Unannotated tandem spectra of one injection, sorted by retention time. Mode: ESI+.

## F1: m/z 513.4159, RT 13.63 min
Mz:88.075 int:10
Mz:116.988 int:9
Mz:125.980 int:7
Mz:133.085 int:11
Mz:170.088 int:12
Mz:182.107 int:9
Mz:188.034 int:7
Mz:212.994 int:8
Mz:228.225 int:8
Mz:233.184 int:7
Mz:245.122 int:10
Mz:256.268 int:17
Mz:257.263 int:9
Mz:274.270 int:8
Mz:275.173 int:10
Mz:276.150 int:8
Mz:283.262 int:23
Mz:304.271 int:8
Mz:311.084 int:8
Mz:323.158 int:7
Mz:327.231 int:12
Mz:330.246 int:7
Mz:343.216 int:7
Mz:343.242 int:7
Mz:345.224 int:7
Mz:355.338 int:8
Mz:356.215 int:9
Mz:399.106 int:10
Mz:404.070 int:9
Mz:421.234 int:7
Mz:438.239 int:7
Mz:446.320 int:7
Mz:471.151 int:9
Mz:473.177 int:9
Mz:511.336 int:10
Mz:513.411 int:100

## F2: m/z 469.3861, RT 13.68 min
Mz:101.073 int:12
Mz:124.089 int:7
Mz:132.987 int:8
Mz:140.066 int:7
Mz:159.003 int:10
Mz:160.053 int:8
Mz:165.012 int:9
Mz:167.005 int:7
Mz:168.003 int:7
Mz:171.000 int:7
Mz:185.045 int:7
Mz:195.066 int:10
Mz:196.094 int:6
Mz:197.022 int:9
Mz:198.994 int:8
Mz:199.019 int:7
Mz:202.026 int:7
Mz:203.104 int:8
Mz:217.036 int:6
Mz:218.093 int:7
Mz:225.040 int:7
Mz:229.198 int:7
Mz:245.988 int:7
Mz:265.101 int:7
Mz:301.217 int:13
Mz:319.111 int:8
Mz:329.247 int:8
Mz:331.961 int:8
Mz:337.178 int:7
Mz:341.180 int:7
Mz:343.191 int:7
Mz:401.120 int:7
Mz:429.190 int:7
Mz:466.536 int:10
Mz:467.256 int:8
Mz:469.386 int:100

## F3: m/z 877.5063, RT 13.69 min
Mz:149.019 int:7
Mz:165.925 int:8
Mz:187.120 int:8
Mz:194.963 int:5
Mz:209.105 int:5
Mz:222.127 int:6
Mz:241.035 int:8
Mz:243.085 int:6
Mz:270.995 int:4
Mz:312.253 int:7
Mz:319.097 int:6
Mz:322.240 int:6
Mz:339.284 int:5
Mz:351.061 int:6
Mz:373.225 int:5
Mz:376.963 int:5
Mz:391.267 int:7
Mz:406.343 int:5
Mz:445.166 int:5
Mz:451.217 int:5
Mz:459.250 int:5
Mz:459.906 int:6
Mz:504.321 int:7
Mz:537.107 int:5
Mz:549.058 int:7
Mz:549.286 int:5
Mz:595.261 int:15
Mz:596.210 int:6
Mz:596.273 int:5
Mz:603.478 int:5
Mz:609.276 int:14
Mz:709.574 int:6
Mz:711.430 int:5
Mz:768.154 int:6
Mz:822.620 int:7
Mz:877.509 int:100

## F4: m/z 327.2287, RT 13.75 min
Mz:70.936 int:7
Mz:90.980 int:10
Mz:100.959 int:7
Mz:115.963 int:7
Mz:116.975 int:12
Mz:118.969 int:8
Mz:131.000 int:8
Mz:135.972 int:7
Mz:167.061 int:7
Mz:184.000 int:7
Mz:192.881 int:11
Mz:210.888 int:11
Mz:212.878 int:11
Mz:214.868 int:7
Mz:215.884 int:17
Mz:217.885 int:7
Mz:218.890 int:7
Mz:219.902 int:8
Mz:220.870 int:13
Mz:222.864 int:13
Mz:223.061 int:7
Mz:228.891 int:8
Mz:230.862 int:14
Mz:233.897 int:13
Mz:238.884 int:9
Mz:240.875 int:8
Mz:243.881 int:19
Mz:245.026 int:7
Mz:245.878 int:9
Mz:260.881 int:8
Mz:261.887 int:7
Mz:262.884 int:8
Mz:263.888 int:8
Mz:319.943 int:7
Mz:325.213 int:15
Mz:327.227 int:100

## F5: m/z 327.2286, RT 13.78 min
Mz:98.967 int:8
Mz:114.087 int:6
Mz:115.966 int:14
Mz:116.972 int:11
Mz:121.957 int:7
Mz:126.170 int:6
Mz:131.096 int:7
Mz:141.067 int:6
Mz:173.137 int:6
Mz:175.866 int:6
Mz:184.986 int:6
Mz:186.229 int:6
Mz:193.871 int:11
Mz:195.872 int:9
Mz:210.028 int:6
Mz:210.885 int:12
Mz:215.889 int:25
Mz:217.116 int:6
Mz:217.884 int:8
Mz:220.867 int:6
Mz:222.861 int:6
Mz:228.887 int:6
Mz:230.890 int:6
Mz:232.861 int:8
Mz:233.898 int:12
Mz:235.898 int:16
Mz:243.885 int:12
Mz:245.033 int:9
Mz:249.169 int:7
Mz:252.911 int:6
Mz:258.894 int:10
Mz:283.150 int:6
Mz:283.311 int:6
Mz:325.214 int:18
Mz:325.266 int:6
Mz:327.228 int:100

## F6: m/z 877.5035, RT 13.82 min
Mz:121.961 int:6
Mz:130.998 int:6
Mz:146.908 int:6
Mz:192.095 int:10
Mz:194.971 int:10
Mz:226.943 int:8
Mz:230.991 int:7
Mz:237.220 int:8
Mz:268.885 int:8
Mz:286.902 int:6
Mz:288.983 int:8
Mz:313.205 int:6
Mz:327.237 int:8
Mz:329.026 int:7
Mz:329.235 int:7
Mz:373.229 int:7
Mz:401.142 int:7
Mz:429.165 int:7
Mz:437.187 int:7
Mz:471.013 int:7
Mz:471.146 int:6
Mz:595.263 int:14
Mz:595.331 int:6
Mz:596.259 int:6
Mz:604.471 int:9
Mz:606.328 int:6
Mz:609.263 int:13
Mz:609.381 int:5
Mz:644.208 int:8
Mz:822.208 int:8
Mz:829.491 int:7
Mz:831.909 int:6
Mz:832.494 int:9
Mz:874.077 int:14
Mz:874.523 int:5
Mz:877.508 int:100

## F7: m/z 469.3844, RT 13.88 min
Mz:104.966 int:8
Mz:143.988 int:9
Mz:147.012 int:9
Mz:147.070 int:12
Mz:151.123 int:8
Mz:167.048 int:13
Mz:188.997 int:10
Mz:191.058 int:15
Mz:191.143 int:8
Mz:200.033 int:8
Mz:201.997 int:9
Mz:203.027 int:9
Mz:206.092 int:8
Mz:206.174 int:10
Mz:214.101 int:9
Mz:219.015 int:10
Mz:229.053 int:9
Mz:258.105 int:9
Mz:261.074 int:8
Mz:269.071 int:10
Mz:285.188 int:11
Mz:290.963 int:10
Mz:302.143 int:10
Mz:321.245 int:11
Mz:339.190 int:14
Mz:341.186 int:16
Mz:343.135 int:10
Mz:343.231 int:8
Mz:403.367 int:9
Mz:408.100 int:9
Mz:410.340 int:10
Mz:425.312 int:8
Mz:466.559 int:9
Mz:467.250 int:9
Mz:467.539 int:9
Mz:469.387 int:100

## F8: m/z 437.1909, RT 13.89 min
Mz:141.025 int:10
Mz:170.996 int:8
Mz:181.984 int:8
Mz:187.027 int:10
Mz:189.085 int:10
Mz:193.025 int:9
Mz:193.055 int:7
Mz:204.091 int:10
Mz:215.109 int:11
Mz:224.870 int:8
Mz:227.033 int:10
Mz:243.091 int:8
Mz:246.082 int:8
Mz:259.132 int:13
Mz:261.094 int:7
Mz:267.063 int:8
Mz:267.110 int:8
Mz:268.103 int:10
Mz:279.167 int:12
Mz:290.011 int:8
Mz:291.123 int:8
Mz:305.135 int:8
Mz:307.065 int:8
Mz:311.144 int:8
Mz:313.176 int:14
Mz:327.165 int:10
Mz:327.235 int:12
Mz:344.167 int:10
Mz:347.201 int:9
Mz:369.192 int:10
Mz:371.221 int:7
Mz:391.287 int:8
Mz:396.253 int:11
Mz:410.142 int:8
Mz:435.326 int:21
Mz:437.192 int:100

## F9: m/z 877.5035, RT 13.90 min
Mz:176.037 int:6
Mz:177.117 int:7
Mz:182.891 int:6
Mz:245.219 int:6
Mz:255.043 int:7
Mz:268.826 int:9
Mz:270.989 int:7
Mz:325.280 int:5
Mz:327.232 int:7
Mz:339.192 int:5
Mz:343.172 int:6
Mz:367.071 int:7
Mz:401.131 int:6
Mz:407.329 int:7
Mz:409.201 int:7
Mz:417.213 int:7
Mz:457.126 int:7
Mz:468.097 int:5
Mz:473.142 int:5
Mz:595.252 int:18
Mz:596.253 int:6
Mz:598.260 int:5
Mz:601.531 int:5
Mz:604.197 int:6
Mz:605.521 int:6
Mz:609.270 int:10
Mz:609.323 int:5
Mz:622.216 int:7
Mz:745.504 int:7
Mz:791.679 int:6
Mz:791.953 int:5
Mz:792.384 int:7
Mz:836.336 int:5
Mz:873.589 int:7
Mz:875.982 int:5
Mz:877.513 int:100

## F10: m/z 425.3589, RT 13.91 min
Mz:116.966 int:14
Mz:126.978 int:11
Mz:130.164 int:10
Mz:130.999 int:10
Mz:131.998 int:12
Mz:141.025 int:11
Mz:141.043 int:10
Mz:142.995 int:10
Mz:146.018 int:11
Mz:154.989 int:10
Mz:155.021 int:10
Mz:158.012 int:10
Mz:158.993 int:13
Mz:165.058 int:11
Mz:171.996 int:10
Mz:173.012 int:18
Mz:174.015 int:12
Mz:178.164 int:10
Mz:187.007 int:12
Mz:189.003 int:11
Mz:191.001 int:11
Mz:197.131 int:10
Mz:198.991 int:18
Mz:241.069 int:10
Mz:245.073 int:10
Mz:255.062 int:11
Mz:256.292 int:10
Mz:264.160 int:10
Mz:275.091 int:10
Mz:309.134 int:11
Mz:311.011 int:11
Mz:343.198 int:13
Mz:346.872 int:10
Mz:358.218 int:10
Mz:369.226 int:10
Mz:425.359 int:100

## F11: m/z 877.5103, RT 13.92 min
Mz:168.955 int:7
Mz:267.060 int:6
Mz:285.161 int:8
Mz:305.135 int:6
Mz:313.216 int:5
Mz:329.232 int:5
Mz:340.167 int:7
Mz:343.224 int:5
Mz:376.002 int:5
Mz:379.255 int:5
Mz:381.301 int:7
Mz:408.333 int:5
Mz:430.163 int:6
Mz:447.185 int:6
Mz:463.139 int:6
Mz:523.189 int:5
Mz:541.968 int:5
Mz:581.273 int:7
Mz:595.244 int:12
Mz:595.282 int:7
Mz:596.252 int:5
Mz:597.263 int:5
Mz:603.073 int:5
Mz:603.500 int:8
Mz:609.328 int:5
Mz:610.273 int:14
Mz:640.405 int:6
Mz:709.415 int:7
Mz:713.508 int:5
Mz:822.385 int:5
Mz:822.636 int:6
Mz:823.104 int:6
Mz:829.514 int:5
Mz:830.494 int:11
Mz:831.463 int:5
Mz:877.508 int:100

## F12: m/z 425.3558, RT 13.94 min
Mz:104.009 int:12
Mz:109.100 int:10
Mz:111.123 int:10
Mz:118.963 int:9
Mz:122.975 int:13
Mz:130.080 int:9
Mz:141.022 int:9
Mz:143.024 int:13
Mz:147.992 int:8
Mz:153.025 int:10
Mz:157.022 int:8
Mz:172.132 int:9
Mz:173.968 int:9
Mz:175.005 int:13
Mz:176.164 int:9
Mz:180.037 int:9
Mz:181.060 int:9
Mz:183.015 int:12
Mz:185.005 int:11
Mz:186.009 int:9
Mz:187.030 int:9
Mz:191.003 int:9
Mz:191.127 int:12
Mz:213.000 int:9
Mz:213.020 int:8
Mz:217.204 int:11
Mz:235.097 int:9
Mz:289.146 int:10
Mz:301.138 int:9
Mz:310.289 int:9
Mz:345.197 int:10
Mz:367.041 int:10
Mz:379.231 int:10
Mz:385.079 int:10
Mz:423.270 int:13
Mz:425.361 int:100

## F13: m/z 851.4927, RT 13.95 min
Mz:146.018 int:8
Mz:149.026 int:10
Mz:190.902 int:7
Mz:195.797 int:10
Mz:249.207 int:7
Mz:270.980 int:7
Mz:271.096 int:8
Mz:298.938 int:8
Mz:309.278 int:7
Mz:315.203 int:8
Mz:325.282 int:8
Mz:326.267 int:7
Mz:327.212 int:8
Mz:329.032 int:9
Mz:344.983 int:10
Mz:366.272 int:8
Mz:408.755 int:8
Mz:437.203 int:8
Mz:438.177 int:8
Mz:447.274 int:7
Mz:489.231 int:8
Mz:569.224 int:8
Mz:569.278 int:8
Mz:569.325 int:8
Mz:583.263 int:8
Mz:584.258 int:8
Mz:595.244 int:8
Mz:596.253 int:9
Mz:605.294 int:8
Mz:610.258 int:12
Mz:629.513 int:17
Mz:630.502 int:7
Mz:671.989 int:8
Mz:685.463 int:7
Mz:849.471 int:8
Mz:851.492 int:100

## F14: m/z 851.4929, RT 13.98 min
Mz:97.092 int:5
Mz:137.105 int:6
Mz:162.013 int:6
Mz:231.025 int:6
Mz:248.247 int:6
Mz:251.243 int:6
Mz:287.151 int:7
Mz:314.279 int:5
Mz:325.291 int:8
Mz:350.253 int:6
Mz:354.959 int:5
Mz:365.272 int:6
Mz:369.012 int:7
Mz:390.116 int:7
Mz:392.412 int:5
Mz:438.260 int:6
Mz:455.314 int:7
Mz:473.293 int:7
Mz:478.249 int:8
Mz:487.887 int:7
Mz:494.893 int:5
Mz:495.786 int:6
Mz:503.040 int:6
Mz:536.130 int:7
Mz:569.236 int:36
Mz:570.247 int:5
Mz:583.239 int:10
Mz:585.315 int:6
Mz:591.289 int:6
Mz:605.279 int:7
Mz:610.274 int:7
Mz:629.520 int:40
Mz:640.944 int:6
Mz:815.559 int:5
Mz:841.431 int:8
Mz:851.494 int:100

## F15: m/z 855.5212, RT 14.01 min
Mz:56.015 int:4
Mz:115.078 int:4
Mz:212.971 int:4
Mz:293.743 int:3
Mz:325.276 int:5
Mz:325.344 int:4
Mz:326.280 int:4
Mz:340.303 int:4
Mz:341.036 int:6
Mz:361.270 int:4
Mz:365.267 int:6
Mz:366.271 int:4
Mz:379.279 int:11
Mz:379.347 int:5
Mz:380.290 int:7
Mz:418.159 int:3
Mz:570.238 int:4
Mz:584.752 int:4
Mz:588.290 int:4
Mz:591.291 int:9
Mz:596.258 int:5
Mz:605.292 int:14
Mz:606.299 int:4
Mz:607.273 int:5
Mz:624.345 int:4
Mz:628.205 int:4
Mz:629.510 int:100
Mz:629.620 int:4
Mz:630.444 int:5
Mz:630.516 int:33
Mz:631.523 int:17
Mz:632.507 int:5
Mz:851.478 int:17
Mz:852.495 int:19
Mz:853.490 int:7
Mz:855.517 int:22

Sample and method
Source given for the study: environmental samples
Acquired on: maXis
Preparation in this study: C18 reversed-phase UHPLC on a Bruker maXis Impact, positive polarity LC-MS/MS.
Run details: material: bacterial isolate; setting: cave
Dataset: Cave Bacteria Metabolic Profiling
